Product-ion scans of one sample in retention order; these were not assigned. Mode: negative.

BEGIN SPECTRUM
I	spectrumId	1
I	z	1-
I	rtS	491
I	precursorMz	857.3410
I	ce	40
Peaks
100.917 ... 18
247.135 ... 19
300.980 ... 100
531.993 ... 19
710.726 ... 33
END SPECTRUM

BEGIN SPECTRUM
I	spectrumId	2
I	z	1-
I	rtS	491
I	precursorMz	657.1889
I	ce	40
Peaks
112.986 ... 100
248.963 ... 53
300.979 ... 47
316.952 ... 36
538.657 ... 35
END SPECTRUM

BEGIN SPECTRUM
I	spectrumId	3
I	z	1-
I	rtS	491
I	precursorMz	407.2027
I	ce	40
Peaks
112.985 ... 57
166.140 ... 4
170.071 ... 4
202.938 ... 4
214.768 ... 62
225.225 ... 8
271.228 ... 92
301.001 ... 15
339.215 ... 100
387.000 ... 5
END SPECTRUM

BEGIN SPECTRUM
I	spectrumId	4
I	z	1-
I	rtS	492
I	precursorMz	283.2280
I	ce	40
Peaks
108.108 ... 3
116.996 ... 4
166.993 ... 6
179.016 ... 4
185.991 ... 3
194.988 ... 6
202.995 ... 4
214.995 ... 4
216.991 ... 12
222.982 ... 4
223.002 ... 4
242.988 ... 5
254.989 ... 3
262.997 ... 9
268.040 ... 6
283.228 ... 100
END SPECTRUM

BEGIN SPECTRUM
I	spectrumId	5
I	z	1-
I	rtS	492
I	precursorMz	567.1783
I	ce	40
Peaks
51.044 ... 8
112.984 ... 100
130.984 ... 22
152.034 ... 11
158.977 ... 58
180.975 ... 15
226.970 ... 29
294.957 ... 10
295.230 ... 20
300.996 ... 50
317.212 ... 9
363.222 ... 29
434.522 ... 9
END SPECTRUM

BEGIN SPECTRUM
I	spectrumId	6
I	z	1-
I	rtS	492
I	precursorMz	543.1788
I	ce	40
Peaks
86.108 ... 12
112.985 ... 100
133.030 ... 14
134.037 ... 19
175.041 ... 36
180.973 ... 12
186.045 ... 9
193.052 ... 14
193.239 ... 9
216.273 ... 31
248.961 ... 11
271.228 ... 59
282.787 ... 10
300.997 ... 31
339.216 ... 61
407.204 ... 16
449.160 ... 11
469.266 ... 12
END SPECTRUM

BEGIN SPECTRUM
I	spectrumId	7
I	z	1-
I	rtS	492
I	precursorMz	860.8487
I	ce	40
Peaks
138.131 ... 48
152.070 ... 46
164.066 ... 48
192.865 ... 58
221.746 ... 81
290.711 ... 45
300.964 ... 100
301.014 ... 96
341.225 ... 49
796.648 ... 53
END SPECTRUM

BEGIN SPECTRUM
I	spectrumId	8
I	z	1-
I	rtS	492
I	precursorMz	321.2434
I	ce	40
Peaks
87.918 ... 4
92.996 ... 6
103.139 ... 5
116.928 ... 9
116.987 ... 5
164.997 ... 6
168.885 ... 5
174.958 ... 8
209.156 ... 8
221.157 ... 7
240.990 ... 7
241.928 ... 5
252.991 ... 5
253.051 ... 27
253.221 ... 9
254.990 ... 8
272.998 ... 5
281.006 ... 6
301.002 ... 37
303.236 ... 13
311.750 ... 5
321.248 ... 100
END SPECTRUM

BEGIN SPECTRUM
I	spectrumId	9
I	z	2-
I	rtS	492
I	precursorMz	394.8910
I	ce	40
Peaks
72.120 ... 10
78.958 ... 59
102.948 ... 52
146.938 ... 100
163.857 ... 10
168.179 ... 10
190.928 ... 70
214.755 ... 21
214.788 ... 42
221.712 ... 13
221.733 ... 22
221.754 ... 11
265.152 ... 15
301.001 ... 17
314.991 ... 14
317.216 ... 12
334.998 ... 11
435.389 ... 10
END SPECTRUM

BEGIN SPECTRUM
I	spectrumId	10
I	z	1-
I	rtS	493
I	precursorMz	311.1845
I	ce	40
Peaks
59.013 ... 14
118.965 ... 5
146.960 ... 36
149.096 ... 100
174.955 ... 67
183.011 ... 6
214.827 ... 4
242.943 ... 5
243.196 ... 22
249.222 ... 4
END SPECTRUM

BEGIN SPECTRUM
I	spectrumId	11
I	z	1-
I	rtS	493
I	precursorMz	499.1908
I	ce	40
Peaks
98.000 ... 26
99.008 ... 29
112.984 ... 100
130.984 ... 19
158.978 ... 48
180.974 ... 15
226.968 ... 21
294.957 ... 9
295.228 ... 58
299.205 ... 18
300.987 ... 26
301.222 ... 22
317.213 ... 29
355.230 ... 11
363.215 ... 55
399.217 ... 40
421.204 ... 13
431.250 ... 19
467.206 ... 52
END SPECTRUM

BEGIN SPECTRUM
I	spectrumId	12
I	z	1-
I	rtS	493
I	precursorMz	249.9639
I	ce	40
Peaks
93.065 ... 4
112.985 ... 100
113.988 ... 92
END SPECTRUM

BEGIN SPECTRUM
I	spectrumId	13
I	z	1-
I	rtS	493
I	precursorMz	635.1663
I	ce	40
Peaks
64.057 ... 31
112.985 ... 75
130.925 ... 33
300.978 ... 100
301.037 ... 39
623.811 ... 38
END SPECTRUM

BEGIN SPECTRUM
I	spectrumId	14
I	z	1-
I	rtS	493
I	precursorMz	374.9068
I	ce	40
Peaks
79.054 ... 4
81.034 ... 12
102.956 ... 100
112.985 ... 19
122.038 ... 12
146.961 ... 4
170.946 ... 14
213.762 ... 19
213.789 ... 42
238.931 ... 18
295.002 ... 4
300.999 ... 16
314.989 ... 6
331.342 ... 7
333.317 ... 42
334.996 ... 7
354.994 ... 6
END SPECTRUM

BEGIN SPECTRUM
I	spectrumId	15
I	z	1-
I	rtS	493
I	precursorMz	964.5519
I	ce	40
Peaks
89.985 ... 27
107.952 ... 29
112.986 ... 32
130.994 ... 29
152.195 ... 26
300.986 ... 100
483.265 ... 29
577.213 ... 31
673.689 ... 30
END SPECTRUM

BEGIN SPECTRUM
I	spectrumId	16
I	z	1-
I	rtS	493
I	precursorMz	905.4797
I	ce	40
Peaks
210.187 ... 6
214.179 ... 100
300.975 ... 22
785.420 ... 7
END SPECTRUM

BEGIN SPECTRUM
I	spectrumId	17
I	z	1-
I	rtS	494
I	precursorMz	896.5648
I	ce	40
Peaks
112.986 ... 100
300.990 ... 77
669.281 ... 36
754.811 ... 36
END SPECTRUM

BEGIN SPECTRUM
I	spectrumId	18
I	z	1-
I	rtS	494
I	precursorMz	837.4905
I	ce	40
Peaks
77.994 ... 9
82.009 ... 8
84.040 ... 9
148.084 ... 8
213.805 ... 52
213.831 ... 100
279.237 ... 27
301.003 ... 36
END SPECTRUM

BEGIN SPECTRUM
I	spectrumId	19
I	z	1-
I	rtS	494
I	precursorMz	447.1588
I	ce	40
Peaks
59.013 ... 3
118.965 ... 4
146.960 ... 44
174.931 ... 3
174.955 ... 100
217.204 ... 4
217.230 ... 3
225.007 ... 7
242.943 ... 51
243.198 ... 4
310.931 ... 8
311.184 ... 8
END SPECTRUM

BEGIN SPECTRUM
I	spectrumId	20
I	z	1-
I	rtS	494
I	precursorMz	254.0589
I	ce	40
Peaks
62.904 ... 2
217.124 ... 2
217.202 ... 7
221.748 ... 3
226.060 ... 4
254.058 ... 100
END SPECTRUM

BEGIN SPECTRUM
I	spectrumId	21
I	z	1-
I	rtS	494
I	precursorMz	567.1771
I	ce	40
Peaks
103.931 ... 6
112.984 ... 65
114.989 ... 14
130.984 ... 19
134.078 ... 7
158.978 ... 49
180.973 ... 10
214.071 ... 100
223.991 ... 7
226.969 ... 22
294.957 ... 16
295.232 ... 12
300.996 ... 30
363.222 ... 18
452.131 ... 6
468.976 ... 6
END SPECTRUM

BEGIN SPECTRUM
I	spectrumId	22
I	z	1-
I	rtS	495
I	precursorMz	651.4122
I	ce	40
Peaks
174.957 ... 53
300.970 ... 100
301.014 ... 83
315.062 ... 27
END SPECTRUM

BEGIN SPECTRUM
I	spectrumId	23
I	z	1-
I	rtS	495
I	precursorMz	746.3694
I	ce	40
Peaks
78.953 ... 10
78.959 ... 39
152.998 ... 24
255.234 ... 51
256.241 ... 39
279.233 ... 100
280.237 ... 76
282.254 ... 12
300.995 ... 75
304.062 ... 13
359.026 ... 12
710.848 ... 18
710.973 ... 17
END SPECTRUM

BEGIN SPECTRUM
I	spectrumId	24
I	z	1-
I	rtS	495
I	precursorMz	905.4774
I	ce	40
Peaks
102.092 ... 22
107.045 ... 27
165.971 ... 27
207.173 ... 27
290.913 ... 26
300.968 ... 85
301.012 ... 100
301.265 ... 26
585.968 ... 30
711.068 ... 56
END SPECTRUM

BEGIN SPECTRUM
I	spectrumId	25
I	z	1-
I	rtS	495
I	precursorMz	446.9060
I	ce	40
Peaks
118.966 ... 4
146.960 ... 47
174.931 ... 3
174.955 ... 100
225.007 ... 5
242.944 ... 48
243.198 ... 2
310.931 ... 7
311.185 ... 6
END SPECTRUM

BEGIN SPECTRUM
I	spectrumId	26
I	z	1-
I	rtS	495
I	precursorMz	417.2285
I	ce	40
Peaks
98.000 ... 51
102.127 ... 8
102.956 ... 10
152.996 ... 14
212.934 ... 8
268.237 ... 9
290.991 ... 12
300.961 ... 10
301.002 ... 62
397.010 ... 8
399.217 ... 50
417.229 ... 100
END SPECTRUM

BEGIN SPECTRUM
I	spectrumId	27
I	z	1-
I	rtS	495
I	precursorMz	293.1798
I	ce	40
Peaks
59.013 ... 11
79.957 ... 4
87.102 ... 3
89.023 ... 44
96.959 ... 56
105.127 ... 3
157.011 ... 31
162.917 ... 4
216.991 ... 6
221.156 ... 5
233.006 ... 5
236.109 ... 5
252.991 ... 8
272.998 ... 7
293.183 ... 100
END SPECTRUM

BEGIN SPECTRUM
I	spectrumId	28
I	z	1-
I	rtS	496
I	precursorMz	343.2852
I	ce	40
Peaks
133.088 ... 5
156.921 ... 6
190.993 ... 5
206.899 ... 16
266.959 ... 5
274.889 ... 7
283.003 ... 6
301.002 ... 17
302.992 ... 15
322.994 ... 12
325.278 ... 7
343.286 ... 100
END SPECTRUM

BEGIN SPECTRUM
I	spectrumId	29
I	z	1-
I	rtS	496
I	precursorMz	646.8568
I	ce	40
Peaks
60.902 ... 34
87.990 ... 33
190.157 ... 39
283.297 ... 38
300.976 ... 100
301.017 ... 79
END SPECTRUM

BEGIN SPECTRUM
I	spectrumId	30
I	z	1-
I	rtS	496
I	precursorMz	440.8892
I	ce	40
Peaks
54.053 ... 8
110.049 ... 8
118.967 ... 9
146.115 ... 7
146.960 ... 75
173.807 ... 9
174.956 ... 100
217.184 ... 68
301.001 ... 17
304.912 ... 87
337.024 ... 9
380.978 ... 9
END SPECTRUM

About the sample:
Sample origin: Triticum aestivum
Instrument: Thermo Q Exactive HF-X Orbitrap
Study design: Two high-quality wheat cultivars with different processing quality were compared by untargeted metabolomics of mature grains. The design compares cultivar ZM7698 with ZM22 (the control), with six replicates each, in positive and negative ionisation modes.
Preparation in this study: Grains (100 mg) ground in liquid nitrogen, extracted with 80% methanol, diluted to 53% methanol. Hypersil Gold C18 column, 12-min gradient, Q Exactive HF-X, positive and negative polarity.
Method: negative polarity, C18
Material: grain
Extract: 80% methanol
Strain: Zhoumai 22
Study: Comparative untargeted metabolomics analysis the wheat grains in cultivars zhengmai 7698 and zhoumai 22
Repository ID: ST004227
